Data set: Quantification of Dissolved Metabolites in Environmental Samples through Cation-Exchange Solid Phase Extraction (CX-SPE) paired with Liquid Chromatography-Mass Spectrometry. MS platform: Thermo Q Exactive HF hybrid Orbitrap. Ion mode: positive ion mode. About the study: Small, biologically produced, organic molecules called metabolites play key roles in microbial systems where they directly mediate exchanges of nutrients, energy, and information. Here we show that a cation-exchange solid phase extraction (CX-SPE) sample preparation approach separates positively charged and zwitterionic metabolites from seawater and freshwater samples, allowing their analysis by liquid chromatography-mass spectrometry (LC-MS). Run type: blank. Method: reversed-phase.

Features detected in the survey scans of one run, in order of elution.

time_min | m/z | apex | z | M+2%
10.77 | 315.011 | 6.3e4 | - | -
10.78 | 414.322 | 1.6e5 | - | -
10.78 | 420.290 | 1.2e5 | 1 | -
10.79 | 281.168 | 1.1e5 | - | -
10.79 | 238.199 | 7.9e4 | - | -
10.80 | 208.117 | 8.4e4 | - | -
10.80 | 375.251 | 6.4e4 | - | -
10.81 | 370.295 | 2.2e5 | 1 | -
10.81 | 95.050 | 2.1e5 | - | -
10.81 | 124.041 | 1.2e5 | - | -
10.81 | 333.106 | 1.2e5 | - | -
10.81 | 305.248 | 7.7e4 | - | -
10.81 | 326.269 | 7.3e4 | - | -
10.82 | 360.275 | 3.7e5 | 1 | -
10.82 | 209.077 | 1.5e5 | - | -
10.82 | 371.101 | 1.2e5 | - | -
10.83 | 297.083 | 2.0e5 | - | -
10.83 | 406.139 | 1.5e5 | - | -
10.83 | 332.295 | 1.3e5 | - | -
10.83 | 190.071 | 8.4e4 | - | -
10.83 | 247.013 | 7.9e4 | - | -
10.83 | 411.094 | 3.3e5 | 1 | 16
10.83 | 223.064 | 1.7e5 | - | -
10.83 | 434.170 | 1.4e5 | 1 | -
10.83 | 365.230 | 1.0e5 | - | -
10.84 | 188.564 | 3.1e5 | - | -
10.84 | 234.546 | 6.2e4 | - | -
10.84 | 102.092 | 1.5e5 | - | -
10.84 | 199.169 | 6.5e4 | - | -
10.86 | 267.175 | 2.2e5 | 1 | -
10.86 | 548.244 | 6.7e4 | 1 | -
10.87 | 188.563 | 3.3e5 | - | -
10.87 | 254.248 | 6.4e4 | - | -
10.87 | 570.458 | 1.7e5 | 1 | -
10.89 | 526.432 | 3.8e5 | 1 | -
10.90 | 102.041 | 8.7e4 | - | -
10.91 | 487.361 | 9.0e4 | - | -
10.91 | 102.027 | 1.1e5 | - | -
10.91 | 217.075 | 7.2e4 | - | -
10.91 | 330.337 | 6.7e4 | - | -
10.92 | 205.086 | 2.9e5 | - | -
10.92 | 190.050 | 2.5e5 | 1 | -
10.92 | 332.964 | 2.3e5 | 1 | 18
10.92 | 412.249 | 1.3e5 | 1 | -
10.92 | 351.100 | 8.7e4 | - | -
10.92 | 397.096 | 7.4e4 | - | -
10.92 | 223.014 | 6.2e4 | - | -
10.92 | 343.097 | 1.3e5 | - | -
10.92 | 330.170 | 6.6e4 | - | -
10.93 | 421.353 | 1.1e5 | 1 | -
10.93 | 265.253 | 6.9e4 | - | -
10.93 | 283.263 | 3.2e5 | 1 | -
10.93 | 443.335 | 1.6e5 | 1 | -
10.93 | 231.654 | 7.2e4 | - | -
10.94 | 297.243 | 3.0e5 | 1 | -
10.94 | 377.326 | 2.0e5 | 1 | -
10.95 | 215.090 | 1.5e5 | - | -
10.95 | 422.384 | 8.1e4 | - | -
10.95 | 195.123 | 6.5e4 | - | -
10.96 | 399.308 | 1.0e5 | 1 | -
10.96 | 333.300 | 8.3e4 | - | -
10.96 | 151.097 | 7.7e4 | - | -
10.96 | 350.327 | 4.1e5 | 1 | -
10.96 | 355.282 | 1.3e5 | 1 | -
10.97 | 269.190 | 1.5e5 | - | -
10.97 | 303.232 | 1.0e5 | 1 | -
10.98 | 329.211 | 1.1e5 | - | -
11.00 | 279.232 | 2.1e5 | - | -
11.00 | 311.256 | 7.8e4 | - | -
11.00 | 393.225 | 7.8e4 | - | -
11.00 | 388.270 | 2.4e5 | 1 | -
11.00 | 102.041 | 1.0e5 | - | -
11.01 | 462.243 | 1.4e5 | 1 | -
11.01 | 251.131 | 1.2e5 | - | -
11.01 | 210.104 | 9.1e4 | - | -
11.01 | 256.214 | 6.4e4 | - | -
11.02 | 173.133 | 3.9e5 | 1 | -
11.02 | 467.222 | 2.4e5 | 1 | -
11.02 | 231.625 | 2.2e5 | 2 | -
11.02 | 230.617 | 1.2e5 | - | -
11.02 | 211.112 | 9.6e4 | - | -
11.02 | 299.201 | 9.3e4 | - | -
11.02 | 424.180 | 6.5e4 | - | -
11.02 | 301.216 | 8.0e4 | - | -
11.02 | 223.636 | 6.9e4 | - | -
11.03 | 208.622 | 2.7e5 | 2 | -
11.03 | 255.211 | 2.7e5 | - | -
11.03 | 122.538 | 6.9e4 | - | -
11.03 | 393.305 | 1.3e5 | 1 | -
11.03 | 325.237 | 7.9e4 | - | -
11.04 | 330.337 | 1.4e5 | 1 | -
11.04 | 271.206 | 8.7e4 | - | -
11.04 | 496.306 | 7.8e4 | - | -
11.07 | 188.563 | 2.7e5 | - | -
11.08 | 317.211 | 1.0e5 | - | -
11.08 | 414.304 | 9.9e4 | 1 | -
11.09 | 95.044 | 2.0e5 | - | -
11.09 | 101.980 | 6.7e4 | - | -
11.10 | 215.090 | 1.4e5 | - | -
11.10 | 104.532 | 9.1e4 | - | -
11.11 | 94.546 | 1.6e5 | - | -
11.11 | 102.092 | 1.4e5 | - | -
11.12 | 255.232 | 6.6e4 | - | -
11.12 | 188.563 | 2.7e5 | - | -
11.12 | 102.041 | 1.2e5 | - | -
11.13 | 408.254 | 3.5e5 | 1 | -
11.13 | 452.280 | 2.0e5 | 1 | -
11.14 | 110.519 | 9.0e4 | - | -
11.15 | 102.028 | 8.3e4 | - | -
11.15 | 211.984 | 6.8e4 | - | -
11.15 | 209.077 | 1.4e5 | - | -
11.16 | 296.971 | 3.3e5 | - | -
11.16 | 188.563 | 3.0e5 | - | -
11.20 | 188.563 | 2.9e5 | - | -
11.20 | 364.227 | 2.5e5 | 1 | -
11.20 | 288.939 | 8.6e4 | - | -
11.21 | 414.304 | 1.0e5 | - | -
11.21 | 300.262 | 7.8e4 | - | -
11.21 | 326.284 | 6.3e4 | - | -
11.21 | 102.027 | 1.1e5 | - | -
11.22 | 299.258 | 3.1e5 | - | -
11.22 | 230.646 | 6.1e4 | - | -
11.23 | 223.015 | 6.1e4 | - | -
11.24 | 301.216 | 2.2e5 | 1 | -
11.24 | 496.421 | 1.1e5 | - | -
11.25 | 102.092 | 1.1e5 | - | -
11.27 | 188.563 | 2.9e5 | - | -
11.27 | 452.395 | 2.3e5 | 1 | -
11.27 | 209.077 | 1.2e5 | - | -
11.28 | 102.092 | 1.4e5 | - | -
11.30 | 391.342 | 6.2e4 | - | -
11.31 | 408.369 | 2.7e5 | 1 | -
11.31 | 395.241 | 1.7e5 | - | -
11.32 | 123.551 | 1.3e5 | - | -
11.32 | 209.077 | 1.2e5 | - | -
11.33 | 95.050 | 1.7e5 | - | -
11.33 | 364.342 | 1.9e5 | 1 | -
11.33 | 102.028 | 1.1e5 | - | -
11.34 | 94.546 | 1.5e5 | - | -
11.35 | 303.232 | 4.2e5 | 1 | -
11.35 | 348.290 | 1.5e5 | 1 | -
11.35 | 320.259 | 1.1e5 | 1 | -
11.35 | 305.248 | 6.9e4 | - | -
11.35 | 263.237 | 6.3e4 | - | -
11.36 | 327.253 | 3.7e5 | 1 | -
11.36 | 247.133 | 1.1e5 | - | -
11.36 | 122.539 | 6.7e4 | - | -
11.36 | 102.092 | 1.4e5 | - | -
11.38 | 403.233 | 2.3e5 | 1 | -
11.38 | 448.291 | 1.0e5 | - | -
11.38 | 425.215 | 8.1e4 | - | -
11.39 | 340.264 | 2.2e5 | 1 | -
11.40 | 114.017 | 3.2e5 | - | -
11.40 | 95.050 | 1.6e5 | - | -
11.44 | 257.226 | 1.2e5 | 1 | -
11.44 | 253.146 | 8.2e4 | - | -
11.44 | 232.633 | 6.1e4 | - | -
11.45 | 188.563 | 2.6e5 | - | -
11.45 | 102.092 | 1.3e5 | - | -
11.46 | 281.248 | 7.2e4 | - | -
11.47 | 226.146 | 2.0e5 | 2 | -
11.47 | 415.237 | 7.7e4 | - | -
11.47 | 246.659 | 4.4e5 | 2 | -
11.47 | 331.284 | 1.1e5 | - | -
11.48 | 122.556 | 6.8e4 | - | -
11.48 | 466.411 | 6.6e4 | - | -
11.49 | 188.563 | 2.3e5 | - | -
11.49 | 95.050 | 1.5e5 | - | -
11.52 | 102.092 | 1.3e5 | - | -
11.53 | 280.264 | 8.4e4 | - | -
11.53 | 115.016 | 2.0e5 | - | -
11.54 | 188.563 | 2.2e5 | - | -
11.56 | 102.027 | 9.7e4 | - | -
11.57 | 102.092 | 1.4e5 | - | -
11.57 | 256.264 | 4.5e5 | 1 | -
11.57 | 340.300 | 6.1e4 | - | -
11.59 | 102.027 | 8.7e4 | - | -
11.60 | 336.326 | 1.1e5 | 1 | -
11.60 | 95.050 | 1.5e5 | - | -
11.61 | 285.221 | 3.0e5 | 1 | -
11.67 | 270.279 | 2.7e5 | 1 | -
11.68 | 282.279 | 8.2e4 | - | -
11.70 | 102.028 | 1.2e5 | - | -
11.71 | 188.563 | 2.7e5 | - | -
11.71 | 305.248 | 1.6e5 | 1 | -
11.71 | 476.280 | 8.0e4 | - | -
11.72 | 95.050 | 1.5e5 | - | -
11.72 | 102.092 | 1.4e5 | - | -
11.76 | 223.064 | 7.7e4 | - | -
11.76 | 125.045 | 7.6e4 | - | -
11.77 | 480.158 | 3.4e5 | 1 | 22
11.77 | 463.131 | 2.7e5 | 1 | 23
11.77 | 485.113 | 1.7e5 | 1 | 23
11.77 | 116.015 | 1.5e5 | - | -
11.77 | 297.082 | 1.1e5 | - | -
11.77 | 445.120 | 9.8e4 | - | -
11.77 | 508.189 | 9.8e4 | - | -
11.77 | 371.101 | 8.4e4 | - | -
11.79 | 102.028 | 1.3e5 | - | -
11.79 | 122.539 | 8.0e4 | - | -
11.79 | 214.069 | 6.1e4 | - | -
11.79 | 111.021 | 4.4e5 | - | -
11.80 | 188.563 | 2.5e5 | - | -
11.80 | 102.092 | 1.3e5 | - | -
11.80 | 265.253 | 1.1e5 | 1 | -
11.80 | 420.290 | 9.1e4 | 1 | -
11.81 | 283.263 | 4.8e5 | 1 | -
11.81 | 91.030 | 1.6e5 | - | -
11.82 | 123.046 | 4.1e5 | - | -
11.84 | 102.092 | 1.3e5 | - | -
11.85 | 94.546 | 1.2e5 | - | -
11.86 | 102.092 | 1.4e5 | - | -
11.87 | 171.138 | 2.5e5 | - | -
11.87 | 403.306 | 2.0e5 | 1 | -
11.87 | 448.364 | 1.6e5 | 1 | -
11.88 | 188.563 | 2.2e5 | - | -
11.88 | 102.028 | 1.1e5 | - | -
11.88 | 181.014 | 7.6e4 | - | -
11.90 | 102.041 | 1.4e5 | - | -
11.90 | 122.556 | 8.3e4 | - | -
11.91 | 102.092 | 1.4e5 | - | -
11.91 | 223.016 | 6.1e4 | - | -
11.91 | 282.279 | 3.3e5 | 1 | -
11.91 | 94.546 | 1.3e5 | - | -
11.92 | 110.522 | 4.1e5 | - | -
11.93 | 102.092 | 1.5e5 | - | -
11.93 | 184.037 | 8.9e4 | - | -
11.94 | 188.563 | 2.4e5 | - | -
11.94 | 352.321 | 1.7e5 | 1 | -
11.94 | 270.279 | 1.3e5 | 1 | -
11.97 | 326.305 | 8.2e4 | - | -
11.97 | 200.008 | 2.7e5 | - | -
11.97 | 188.563 | 2.1e5 | - | -
11.98 | 286.942 | 2.3e5 | - | -
11.98 | 377.248 | 1.8e5 | 1 | -
11.98 | 102.092 | 1.3e5 | - | -
11.99 | 103.532 | 6.5e4 | - | -
12.00 | 95.050 | 1.2e5 | - | -
12.00 | 353.121 | 9.1e4 | - | -
12.02 | 423.243 | 8.6e4 | - | -
12.03 | 188.563 | 2.4e5 | - | -
12.04 | 95.050 | 1.4e5 | - | -
12.04 | 111.021 | 4.4e5 | - | -
12.04 | 451.275 | 1.4e5 | 1 | -
12.04 | 407.220 | 1.3e5 | - | -
12.06 | 406.217 | 4.8e5 | - | -
12.09 | 94.546 | 1.3e5 | - | -
12.09 | 356.316 | 1.1e5 | 1 | -
12.09 | 443.268 | 9.8e4 | - | -
12.10 | 240.161 | 3.4e5 | 2 | -
12.10 | 359.316 | 1.8e5 | 1 | -
12.10 | 367.246 | 8.3e4 | - | -
12.12 | 102.092 | 1.4e5 | - | -
12.12 | 102.041 | 9.5e4 | - | -
12.13 | 102.027 | 9.7e4 | - | -
12.13 | 122.539 | 6.2e4 | - | -
12.14 | 111.021 | 4.4e5 | - | -
12.14 | 479.096 | 1.5e5 | 1 | -
12.14 | 94.546 | 1.4e5 | - | -
12.16 | 91.030 | 1.7e5 | - | -
12.18 | 308.295 | 1.2e5 | 1 | -
12.19 | 354.337 | 1.2e5 | - | -
12.22 | 111.021 | 4.2e5 | - | -
12.22 | 95.050 | 1.3e5 | - | -
12.22 | 377.229 | 6.8e4 | - | -
12.23 | 94.546 | 1.2e5 | - | -
12.23 | 384.326 | 1.0e5 | 1 | -
12.23 | 505.390 | 6.1e4 | 2 | -
12.23 | 212.032 | 9.8e4 | - | -
12.24 | 520.312 | 6.6e4 | - | -
12.24 | 271.274 | 2.9e5 | 1 | -
12.24 | 188.563 | 2.2e5 | - | -
12.24 | 123.545 | 1.7e5 | - | -
12.24 | 102.092 | 1.5e5 | - | -
12.24 | 428.199 | 8.2e4 | 1 | -
12.24 | 505.322 | 6.8e4 | 1 | -
12.25 | 427.369 | 1.5e5 | 1 | -
12.25 | 423.243 | 1.2e5 | 1 | -
12.25 | 263.612 | 8.8e4 | 2 | -
12.25 | 481.416 | 7.2e4 | - | -
12.25 | 445.319 | 6.4e4 | - | -
12.26 | 483.377 | 6.6e4 | - | -
12.28 | 479.096 | 2.6e5 | 1 | 13
12.28 | 188.563 | 2.0e5 | - | -
12.29 | 94.546 | 1.4e5 | - | -
12.29 | 95.050 | 1.4e5 | - | -
12.31 | 102.027 | 1.0e5 | - | -
12.31 | 122.539 | 6.9e4 | - | -
12.31 | 91.030 | 1.6e5 | - | -
12.32 | 102.092 | 1.2e5 | - | -
12.34 | 188.563 | 2.3e5 | - | -
12.36 | 129.555 | 7.7e4 | - | -
12.36 | 213.011 | 6.2e4 | - | -
12.36 | 91.030 | 1.7e5 | - | -
12.40 | 130.522 | 7.3e4 | - | -
12.41 | 102.027 | 9.9e4 | - | -
12.44 | 102.092 | 1.4e5 | - | -
12.49 | 462.343 | 9.8e4 | 1 | -
12.49 | 334.311 | 8.6e4 | 1 | -
12.50 | 554.176 | 3.6e5 | 1 | 27
12.50 | 371.101 | 1.1e5 | - | -
12.51 | 188.563 | 1.9e5 | - | -
12.51 | 236.172 | 8.7e4 | 2 | -
12.53 | 102.092 | 1.5e5 | - | -
12.55 | 128.107 | 7.4e4 | - | -
12.55 | 552.448 | 7.0e4 | - | -
12.56 | 229.199 | 7.6e4 | - | -
12.57 | 431.385 | 1.9e5 | 1 | -
12.57 | 405.279 | 1.6e5 | 1 | -
12.57 | 209.154 | 1.3e5 | - | -
12.57 | 408.309 | 1.0e5 | 1 | -
12.57 | 173.133 | 6.4e4 | - | -
12.57 | 226.180 | 3.1e5 | 1 | -
12.57 | 209.987 | 9.2e4 | - | -
12.59 | 102.028 | 9.9e4 | - | -
12.59 | 122.539 | 6.6e4 | - | -
12.59 | 181.014 | 9.9e4 | - | -
12.60 | 384.326 | 4.3e5 | 1 | -
12.60 | 114.559 | 1.4e5 | - | -
12.60 | 298.311 | 1.3e5 | 1 | -
12.61 | 122.556 | 7.7e4 | - | -
12.61 | 508.421 | 1.5e5 | 1 | -
12.61 | 103.034 | 6.4e4 | - | -
12.63 | 336.326 | 2.0e5 | 1 | -
12.63 | 476.322 | 6.6e4 | - | -
12.64 | 102.092 | 1.5e5 | - | -
12.65 | 102.028 | 9.3e4 | - | -
12.65 | 324.326 | 7.0e4 | - | -
12.65 | 91.030 | 1.7e5 | - | -
12.65 | 297.279 | 7.0e4 | - | -
12.65 | 136.076 | 6.8e4 | - | -
12.66 | 288.039 | 7.9e4 | - | -
12.67 | 395.277 | 4.2e5 | 1 | -
12.67 | 390.322 | 1.1e5 | - | -
12.67 | 283.263 | 8.0e4 | - | -
12.68 | 94.546 | 1.3e5 | - | -
12.69 | 244.191 | 3.3e5 | 1 | -
12.69 | 226.180 | 3.1e5 | 1 | -
12.69 | 464.395 | 2.5e5 | 1 | -
12.69 | 431.385 | 2.1e5 | 1 | -
12.69 | 173.133 | 6.6e4 | - | -
12.69 | 250.178 | 6.4e4 | - | -
12.70 | 384.348 | 1.4e5 | 1 | -
12.70 | 209.154 | 1.4e5 | - | -
12.70 | 198.185 | 8.0e4 | - | -
12.70 | 408.309 | 1.2e5 | 1 | -
12.72 | 410.363 | 1.0e5 | - | -
12.74 | 102.092 | 1.2e5 | - | -
12.74 | 326.378 | 1.1e5 | - | -
12.75 | 109.023 | 3.1e5 | - | -
12.77 | 94.546 | 1.3e5 | - | -
12.77 | 534.437 | 9.1e4 | 1 | -
12.77 | 420.369 | 2.3e5 | 1 | -
12.78 | 102.092 | 1.3e5 | - | -
12.79 | 324.326 | 8.8e4 | - | -
12.81 | 326.840 | 6.2e4 | - | -
12.82 | 102.092 | 1.3e5 | - | -
12.84 | 378.222 | 1.2e5 | 1 | -
12.84 | 490.411 | 1.6e5 | 1 | -
12.85 | 386.342 | 3.2e5 | 1 | -
12.86 | 102.092 | 1.3e5 | - | -
12.86 | 102.028 | 1.3e5 | - | -
12.86 | 122.539 | 8.8e4 | - | -
12.86 | 122.556 | 6.7e4 | - | -
12.87 | 91.030 | 1.8e5 | - | -
12.88 | 326.378 | 1.5e5 | 1 | -
12.88 | 188.564 | 2.1e5 | - | -
12.89 | 416.337 | 1.4e5 | 1 | -
12.90 | 421.293 | 2.9e5 | 1 | -
12.90 | 102.092 | 1.3e5 | - | -
12.90 | 371.316 | 1.0e5 | - | -
12.91 | 102.041 | 1.1e5 | - | -
12.92 | 313.330 | 2.2e5 | - | -
12.93 | 446.384 | 1.8e5 | 1 | -
12.94 | 91.030 | 1.6e5 | - | -
12.94 | 94.546 | 1.2e5 | - | -
12.95 | 95.050 | 1.1e5 | - | -
12.98 | 102.092 | 1.3e5 | - | -
13.02 | 510.280 | 3.1e5 | 1 | 9
13.02 | 527.306 | 7.9e4 | 1 | -
13.03 | 555.338 | 1.2e5 | 1 | -
13.04 | 102.041 | 1.2e5 | - | -
13.04 | 122.556 | 7.7e4 | - | -
13.04 | 138.995 | 1.6e5 | - | -
13.04 | 224.012 | 1.2e5 | - | -
13.04 | 124.041 | 8.7e4 | - | -
13.05 | 111.541 | 2.6e5 | - | -
13.05 | 360.324 | 1.4e5 | 1 | -
13.05 | 223.014 | 8.0e4 | - | -
13.05 | 303.305 | 7.2e4 | - | -
13.05 | 158.986 | 6.2e4 | - | -
13.05 | 321.315 | 4.3e5 | 1 | -
13.05 | 383.400 | 1.8e5 | 1 | -
13.05 | 463.321 | 1.8e5 | 1 | -
13.05 | 270.701 | 8.5e4 | - | -
13.05 | 113.036 | 8.0e4 | - | -
13.05 | 465.269 | 7.8e4 | - | -
13.05 | 453.292 | 6.6e4 | - | -
13.06 | 130.533 | 2.5e5 | - | -
13.06 | 422.294 | 2.1e5 | 1 | -
